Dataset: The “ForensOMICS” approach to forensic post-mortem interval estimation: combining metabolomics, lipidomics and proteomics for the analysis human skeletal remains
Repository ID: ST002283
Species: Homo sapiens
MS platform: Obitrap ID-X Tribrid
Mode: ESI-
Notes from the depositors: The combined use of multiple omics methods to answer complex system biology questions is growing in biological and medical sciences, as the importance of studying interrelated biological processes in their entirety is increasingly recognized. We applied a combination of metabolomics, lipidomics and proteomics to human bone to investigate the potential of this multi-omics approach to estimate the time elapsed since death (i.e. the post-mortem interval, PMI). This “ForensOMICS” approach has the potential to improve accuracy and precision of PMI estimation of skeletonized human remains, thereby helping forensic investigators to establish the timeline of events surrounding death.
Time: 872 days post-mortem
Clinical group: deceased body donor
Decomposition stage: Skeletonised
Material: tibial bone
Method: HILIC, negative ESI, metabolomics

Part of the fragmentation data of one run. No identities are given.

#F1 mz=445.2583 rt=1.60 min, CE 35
moz = np.array([112.9849, 68.9952, 113.9883, 114.9891, 321.9178])
i = np.array([10000, 3843, 608, 413, 316])

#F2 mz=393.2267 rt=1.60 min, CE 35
moz = np.array([393.2265, 112.9851, 63.0632, 175.2118, 373.3402])
i = np.array([10000, 5410, 2605, 2268, 2150])

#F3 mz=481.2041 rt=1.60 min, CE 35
moz = np.array([112.9851, 68.9954, 367.2101, 464.7809, 318.9776, 196.0120, 72.9295, 98.0242, 68.0266, 84.1128])
i = np.array([10000, 3689, 3645, 2135, 2020, 1968, 1934, 1842, 1735, 1702])

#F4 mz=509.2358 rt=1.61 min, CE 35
moz = np.array([112.9849, 338.1104, 366.9614, 310.1273, 190.8086, 339.1000])
i = np.array([10000, 2344, 2015, 1975, 1851, 1825])

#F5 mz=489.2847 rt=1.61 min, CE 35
moz = np.array([112.9850, 68.9952])
i = np.array([10000, 3457])

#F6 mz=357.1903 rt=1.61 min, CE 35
moz = np.array([112.9849, 68.9952, 124.0347, 324.9538, 357.1909, 171.1014])
i = np.array([10000, 3892, 407, 395, 356, 321])

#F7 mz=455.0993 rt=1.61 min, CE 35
moz = np.array([112.9850, 68.9953, 391.2329, 279.8748])
i = np.array([10000, 2410, 822, 306])

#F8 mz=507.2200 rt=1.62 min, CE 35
moz = np.array([175.0967, 112.9850, 374.1968, 463.3342, 253.2359, 245.2439, 131.0345, 485.0347, 109.8775])
i = np.array([10000, 8335, 1129, 992, 932, 923, 911, 859, 811])

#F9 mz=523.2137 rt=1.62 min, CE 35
moz = np.array([112.9849, 419.2318, 149.1162, 127.1419])
i = np.array([10000, 964, 830, 762])

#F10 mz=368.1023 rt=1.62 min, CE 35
moz = np.array([160.0396, 195.0554, 324.0919, 224.0758, 296.0972, 172.0395, 199.0438, 183.0492, 323.7384, 268.0662, 325.0850, 112.9849, 264.9850, 136.9924, 154.1591, 157.8644])
i = np.array([10000, 4111, 2927, 1331, 1260, 1216, 695, 645, 611, 601, 589, 570, 534, 438, 435, 421])

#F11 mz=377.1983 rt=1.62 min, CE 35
moz = np.array([377.1987, 96.9594, 297.2420, 292.9810, 279.2317, 112.9848, 295.2262, 215.0310, 76.9843, 68.9954, 319.3293, 78.8927, 201.1125, 167.9436, 209.1167, 195.9392, 77.9083])
i = np.array([10000, 3491, 1331, 751, 576, 546, 378, 326, 303, 296, 277, 262, 260, 258, 246, 245, 226])

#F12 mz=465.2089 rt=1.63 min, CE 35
moz = np.array([112.9849, 447.3087, 68.9953, 429.3032, 185.1179, 294.2348, 360.7328, 427.2284, 386.2843, 203.9214, 333.2040, 203.9897, 294.2174, 71.9437, 310.9067, 354.0547, 84.0634, 87.0599, 461.6864, 233.0616])
i = np.array([10000, 3058, 2603, 1656, 1532, 1499, 1466, 1442, 1333, 1294, 1244, 1240, 1217, 1206, 1189, 1154, 1143, 1136, 1130, 1102])

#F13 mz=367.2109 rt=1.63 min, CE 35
moz = np.array([367.2110, 112.9852, 295.2263, 125.0966, 329.2331, 330.6926, 227.9952, 346.9438, 76.0127, 175.0769])
i = np.array([10000, 4792, 4387, 2817, 2651, 2489, 2424, 2386, 2205, 2107])

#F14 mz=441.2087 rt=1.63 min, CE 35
moz = np.array([112.9850, 68.9952, 117.0189])
i = np.array([10000, 4092, 377])

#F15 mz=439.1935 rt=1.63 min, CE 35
moz = np.array([112.9850, 68.9953, 96.9596, 439.1921, 421.2937, 309.2629, 172.1022, 250.9980, 359.6755])
i = np.array([10000, 3916, 985, 842, 651, 629, 508, 456, 456])

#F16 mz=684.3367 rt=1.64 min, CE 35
moz = np.array([112.9848, 458.4315, 655.4288, 242.0586, 201.1109])
i = np.array([10000, 1393, 1257, 1169, 1118])

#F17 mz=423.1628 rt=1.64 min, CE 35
moz = np.array([112.9849, 68.9952, 117.0187, 89.0239, 211.7867, 74.0245, 103.0547])
i = np.array([10000, 3660, 925, 583, 504, 496, 454])

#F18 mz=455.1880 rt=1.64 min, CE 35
moz = np.array([112.9849, 68.9952, 391.2332, 125.0970, 409.2439, 409.2172, 437.3261, 132.9795, 163.9249, 106.0664, 77.0221])
i = np.array([10000, 2549, 883, 471, 468, 461, 355, 345, 337, 317, 308])

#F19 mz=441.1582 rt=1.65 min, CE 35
moz = np.array([112.9849, 68.9952])
i = np.array([10000, 3210])

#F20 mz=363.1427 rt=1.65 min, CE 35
moz = np.array([318.9781, 168.9886, 118.9920, 327.2158, 297.1552, 327.1655])
i = np.array([10000, 8608, 3367, 954, 415, 327])

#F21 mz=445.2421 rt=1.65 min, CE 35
moz = np.array([112.9849, 68.9952, 380.9751, 117.0186])
i = np.array([10000, 3733, 1460, 464])

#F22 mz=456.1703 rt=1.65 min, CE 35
moz = np.array([112.9850, 68.9953, 410.2029, 418.1705, 171.1019, 125.0966, 186.1108, 118.0717, 411.0247, 200.8555, 121.9918, 76.8800])
i = np.array([10000, 2340, 1888, 1362, 1022, 942, 922, 916, 910, 845, 775, 746])

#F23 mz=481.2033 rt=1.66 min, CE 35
moz = np.array([187.0966, 329.2316, 125.0964, 112.9849, 311.2214, 151.0253, 171.1019, 293.2108, 211.1330, 309.2051, 295.2265, 68.9952, 419.3159, 308.1387, 187.9144, 151.0434, 172.1922, 141.0912, 97.9984, 149.9604, 461.7083, 153.0661, 395.2979, 192.9579, 190.1567])
i = np.array([10000, 7714, 7133, 6476, 5866, 5723, 4018, 3141, 2109, 1949, 1851, 1601, 1420, 1388, 1108, 1093, 1086, 1075, 1026, 995, 989, 972, 926, 918, 907])

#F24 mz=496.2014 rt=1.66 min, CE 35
moz = np.array([311.2216, 112.9851, 165.0676, 380.3530, 188.0920, 171.1018, 293.2108, 239.0753, 330.2366, 295.2255, 313.2268, 461.4510, 319.2233, 86.1156])
i = np.array([10000, 5564, 5184, 3940, 2604, 2338, 2135, 2037, 2018, 2014, 1958, 1923, 1818, 1606])

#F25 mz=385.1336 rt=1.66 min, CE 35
moz = np.array([311.2213, 112.9849, 171.1017, 73.0290, 339.1651, 109.0653, 129.0916, 211.1325, 149.0963, 376.0764, 156.8547, 152.8926])
i = np.array([10000, 9124, 8954, 5476, 5127, 3877, 3800, 3582, 3544, 2916, 2651, 2446])

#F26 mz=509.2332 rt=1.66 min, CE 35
moz = np.array([329.2319, 171.1020, 112.9851, 213.1122, 311.2209, 197.1175, 463.2299, 293.2118, 193.0992, 117.0189, 160.0396, 169.1232, 491.3315, 418.9719, 452.0985, 192.9181, 134.9528, 250.9942, 368.9743, 225.9650, 304.0867, 139.0070, 77.0275, 74.9662])
i = np.array([10000, 5244, 4347, 4064, 3725, 3632, 3296, 2959, 2883, 2528, 2468, 2362, 2289, 2280, 2102, 1987, 1973, 1875, 1875, 1825, 1813, 1792, 1764, 1595])

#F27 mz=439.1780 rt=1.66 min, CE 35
moz = np.array([112.9849, 68.9952, 187.0969, 96.9594, 125.0964, 117.0188, 393.2245, 113.0144, 115.0391, 70.9997, 112.0269, 167.9619, 103.9177, 213.8827])
i = np.array([10000, 3774, 1520, 1393, 757, 645, 638, 588, 516, 514, 514, 509, 502, 498])

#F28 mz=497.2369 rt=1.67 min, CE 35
moz = np.array([311.2212, 185.1174, 171.1018, 312.2245, 112.9851, 451.2660, 293.2116, 165.0679, 331.2478, 189.1123, 451.2323, 211.1326, 309.2050, 329.2319, 187.0964, 295.2282, 155.1068, 70.1042, 307.1901, 116.1215, 327.2153, 125.0963, 379.6584, 227.1266, 154.9346])
i = np.array([10000, 7467, 5286, 2785, 2649, 2284, 2162, 1979, 1854, 1819, 1808, 1783, 1736, 1668, 1546, 1323, 1294, 1227, 1209, 1180, 1153, 1140, 1108, 1058, 1004])

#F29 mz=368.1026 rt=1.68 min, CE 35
moz = np.array([324.0917, 224.0760, 296.0966, 330.2349, 332.2508, 160.0393, 199.0445, 61.9878, 353.1647, 268.0660, 183.0497, 156.9977, 335.1544, 114.9508, 185.9436])
i = np.array([10000, 6172, 5163, 3917, 3565, 3228, 2623, 2593, 2148, 1898, 1876, 1794, 1007, 984, 930])

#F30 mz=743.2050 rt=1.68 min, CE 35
moz = np.array([368.9747, 168.9883, 412.9640, 218.9848, 573.8262])
i = np.array([10000, 3391, 1014, 928, 356])

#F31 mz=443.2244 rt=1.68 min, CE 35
moz = np.array([112.9849, 68.9952, 117.0187, 131.0703, 209.1165, 96.9595, 171.1022, 328.2202, 311.2203, 211.1332])
i = np.array([10000, 3342, 574, 565, 484, 425, 401, 358, 326, 312])

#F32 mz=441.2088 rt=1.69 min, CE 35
moz = np.array([112.9849, 171.1018, 209.1172, 327.2161, 68.9952, 328.2199, 155.1068, 210.1204, 110.9753, 201.1119, 197.1171, 185.1175, 129.0550, 311.2220, 291.1967, 227.1266, 395.2418, 172.1058, 131.0704, 290.0229, 233.2601, 106.0723])
i = np.array([10000, 6045, 5195, 4680, 3264, 3091, 2245, 2162, 1741, 1433, 1254, 1197, 1152, 944, 921, 915, 910, 895, 864, 844, 771, 659])

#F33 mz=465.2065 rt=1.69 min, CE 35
moz = np.array([313.2372, 125.0965, 187.0965, 351.2141, 447.3103, 421.3300, 112.9849, 403.3200, 329.2320, 293.2118, 171.1020, 221.1536, 429.3018, 151.0249, 295.2259, 139.0067, 96.9597, 308.2128, 147.0052, 230.9340, 253.0294, 117.1203, 128.8539, 72.8751, 169.0127, 331.9956, 242.1579])
i = np.array([10000, 9943, 9677, 9054, 8909, 7445, 5675, 4903, 4798, 4604, 4309, 4184, 3969, 3628, 3577, 3502, 3197, 2708, 2662, 2589, 2542, 2518, 2449, 2405, 2395, 2352, 2314])

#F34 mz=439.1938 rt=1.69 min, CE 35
moz = np.array([112.9850, 125.0965, 187.0963, 68.9953, 171.1016, 96.9595, 159.0287, 294.3450, 224.0216, 211.9244])
i = np.array([10000, 6439, 5045, 3002, 2682, 2499, 2117, 1917, 1796, 1644])

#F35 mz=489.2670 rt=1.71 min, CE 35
moz = np.array([158.9747, 100.9329, 115.9199, 112.9850, 453.2474, 174.0551, 117.0187, 307.1908, 175.0584, 262.1666, 310.2098, 171.1028, 196.1126, 414.7085, 287.8496])
i = np.array([10000, 9175, 4133, 3716, 3491, 3159, 2114, 2100, 2096, 2036, 2030, 2017, 1954, 1913, 1617])

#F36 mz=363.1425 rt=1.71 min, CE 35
moz = np.array([318.9784, 168.9885, 345.2418, 118.9919, 61.9878, 295.2263, 327.2148, 327.1664, 297.1554, 309.2064, 197.1177, 263.1640, 336.3005, 171.1202, 185.8434, 151.0867, 197.0929])
i = np.array([10000, 9311, 2727, 2590, 2169, 1792, 1489, 1368, 989, 969, 898, 781, 742, 687, 632, 626, 593])

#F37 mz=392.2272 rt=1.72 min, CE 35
moz = np.array([116.0709, 329.1786, 220.1336, 374.2698, 262.1962, 310.2097, 179.8802, 141.9789])
i = np.array([10000, 4776, 4405, 3981, 3675, 3526, 3499, 3150])

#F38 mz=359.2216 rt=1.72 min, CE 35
moz = np.array([313.2371, 295.2265, 359.2227, 313.1870, 171.1018])
i = np.array([10000, 995, 718, 666, 371])

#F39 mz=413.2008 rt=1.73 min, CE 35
moz = np.array([168.9886, 368.9747, 218.9851, 311.2211, 118.9920, 101.0603, 293.2108, 171.1021, 367.1947, 211.1328, 323.1707])
i = np.array([10000, 8486, 2542, 1902, 932, 928, 776, 414, 370, 357, 309])

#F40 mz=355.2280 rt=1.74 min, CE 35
moz = np.array([309.2055, 291.1950, 209.1173, 355.2279, 171.1019, 337.2175, 155.1070, 247.2055, 137.0965, 293.2107, 165.1277, 287.2211, 139.1122, 265.2160, 125.0966, 311.2209, 83.0498, 195.1017, 167.1069, 211.1330, 193.1225, 295.2262, 327.2017])
i = np.array([10000, 9009, 3125, 2642, 1350, 1284, 1043, 1039, 963, 903, 602, 561, 522, 520, 500, 464, 420, 406, 389, 374, 355, 349, 348])
